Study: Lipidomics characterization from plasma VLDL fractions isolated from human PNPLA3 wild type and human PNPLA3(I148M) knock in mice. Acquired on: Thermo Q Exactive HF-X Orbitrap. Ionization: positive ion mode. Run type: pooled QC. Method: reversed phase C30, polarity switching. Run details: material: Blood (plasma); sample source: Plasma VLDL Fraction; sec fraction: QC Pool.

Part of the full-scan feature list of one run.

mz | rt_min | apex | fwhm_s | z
296.2072 | 25.34 | 2.2e5 | 15 | -
311.2073 | 25.34 | 2.2e5 | 7 | -
342.1875 | 25.34 | 2.2e5 | 5 | -
293.1609 | 25.34 | 2.1e5 | 6 | -
321.2640 | 25.34 | 2.0e5 | 11 | -
286.1506 | 25.34 | 1.8e5 | 7 | -
280.2571 | 25.34 | 1.8e5 | 3 | -
277.2382 | 25.35 | 6.2e5 | 10 | -
279.1812 | 25.35 | 5.2e5 | 8 | -
287.1819 | 25.35 | 5.2e5 | 6 | -
263.1863 | 25.35 | 4.9e5 | 10 | -
270.1555 | 25.35 | 4.6e5 | 7 | -
269.1968 | 25.35 | 4.3e5 | 18 | -
231.1348 | 25.35 | 3.7e5 | 12 | -
276.1448 | 25.35 | 3.1e5 | 7 | -
271.1760 | 25.35 | 2.8e5 | 11 | -
498.9004 | 25.35 | 2.7e5 | 4 | -
383.2148 | 25.35 | 2.6e5 | 3 | -
319.1871 | 25.35 | 2.6e5 | 10 | -
247.0775 | 25.35 | 2.3e5 | 4 | -
243.0909 | 25.35 | 2.1e5 | 5 | -
363.2495 | 25.35 | 2.0e5 | 5 | -
300.1859 | 25.35 | 2.0e5 | 7 | -
365.2040 | 25.36 | 6.7e5 | 5 | -
265.2019 | 25.36 | 6.3e5 | 12 | -
317.1564 | 25.36 | 5.6e5 | 6 | -
283.2124 | 25.36 | 5.3e5 | 12 | -
248.1502 | 25.36 | 4.8e5 | 5 | -
355.2084 | 25.36 | 4.5e5 | 7 | -
254.1238 | 25.36 | 4.3e5 | 8 | -
430.9132 | 25.36 | 4.2e5 | 6 | -
219.1237 | 25.36 | 3.7e5 | 9 | -
243.1449 | 25.36 | 3.7e5 | 16 | -
293.1967 | 25.36 | 3.5e5 | 10 | -
393.1985 | 25.36 | 3.0e5 | 7 | -
335.1816 | 25.36 | 3.0e5 | 11 | -
307.1759 | 25.36 | 2.8e5 | 7 | -
322.1616 | 25.36 | 2.8e5 | 6 | -
283.1506 | 25.36 | 2.8e5 | 7 | -
220.1189 | 25.36 | 2.5e5 | 8 | -
285.1546 | 25.36 | 2.5e5 | 8 | -
391.2442 | 25.36 | 2.3e5 | 6 | -
238.1295 | 25.36 | 2.2e5 | 10 | -
409.1933 | 25.36 | 2.2e5 | 6 | -
264.1449 | 25.36 | 1.9e5 | 5 | -
272.1347 | 25.36 | 1.9e5 | 7 | -
257.0834 | 25.36 | 1.8e5 | 5 | -
313.1612 | 25.36 | 6.8e5 | 7 | -
226.1298 | 25.36 | 6.6e5 | 6 | -
335.2182 | 25.36 | 6.3e5 | 8 | -
362.9257 | 25.36 | 6.0e5 | 4 | -
321.1653 | 25.36 | 4.8e5 | 7 | -
319.2234 | 25.36 | 4.6e5 | 13 | -
235.1184 | 25.36 | 4.3e5 | 7 | -
293.2079 | 25.36 | 4.3e5 | 19 | -
267.1438 | 25.36 | 3.9e5 | 11 | -
399.2096 | 25.36 | 3.9e5 | 5 | -
372.1986 | 25.36 | 3.8e5 | 5 | -
266.1970 | 25.36 | 3.6e5 | 12 | -
278.1971 | 25.36 | 3.5e5 | 5 | -
365.2288 | 25.36 | 3.5e5 | 6 | -
219.1602 | 25.36 | 3.5e5 | 10 | -
357.1875 | 25.36 | 3.5e5 | 7 | -
295.1505 | 25.36 | 3.5e5 | 9 | -
296.1327 | 25.36 | 3.3e5 | 8 | -
277.1654 | 25.36 | 3.1e5 | 6 | -
282.1918 | 25.36 | 3.0e5 | 8 | -
212.1141 | 25.36 | 2.9e5 | 5 | -
349.1595 | 25.36 | 2.9e5 | 7 | -
384.1984 | 25.36 | 2.8e5 | 6 | -
359.2911 | 25.36 | 2.8e5 | 4 | -
308.1822 | 25.36 | 2.7e5 | 8 | -
241.1291 | 25.36 | 2.6e5 | 82 | -
263.2226 | 25.36 | 2.5e5 | 6 | -
358.1826 | 25.36 | 2.5e5 | 5 | -
250.1658 | 25.36 | 2.5e5 | 10 | -
289.1152 | 25.36 | 2.4e5 | 15 | -
285.1917 | 25.36 | 2.4e5 | 14 | -
363.2131 | 25.36 | 2.4e5 | 8 | -
356.9086 | 25.36 | 2.4e5 | 2 | -
427.2041 | 25.36 | 2.3e5 | 7 | -
319.1492 | 25.36 | 2.2e5 | 5 | -
321.1915 | 25.36 | 2.2e5 | 3 | -
290.2333 | 25.36 | 2.2e5 | 5 | -
379.2446 | 25.36 | 2.2e5 | 6 | -
396.1981 | 25.36 | 2.1e5 | 3 | -
365.1543 | 25.36 | 2.0e5 | 4 | -
338.2379 | 25.36 | 2.0e5 | 2 | -
343.2085 | 25.36 | 1.9e5 | 5 | -
340.2081 | 25.36 | 1.9e5 | 5 | -
347.1932 | 25.36 | 1.9e5 | 6 | -
269.1715 | 25.37 | 6.8e5 | 15 | -
257.1605 | 25.37 | 5.9e5 | 8 | -
349.2337 | 25.37 | 5.7e5 | 7 | -
252.1814 | 25.37 | 5.4e5 | 9 | -
455.2348 | 25.37 | 5.3e5 | 7 | -
268.1764 | 25.37 | 5.2e5 | 10 | -
429.2199 | 25.37 | 5.0e5 | 5 | -
309.1662 | 25.37 | 4.9e5 | 9 | -
282.1556 | 25.37 | 4.9e5 | 6 | -
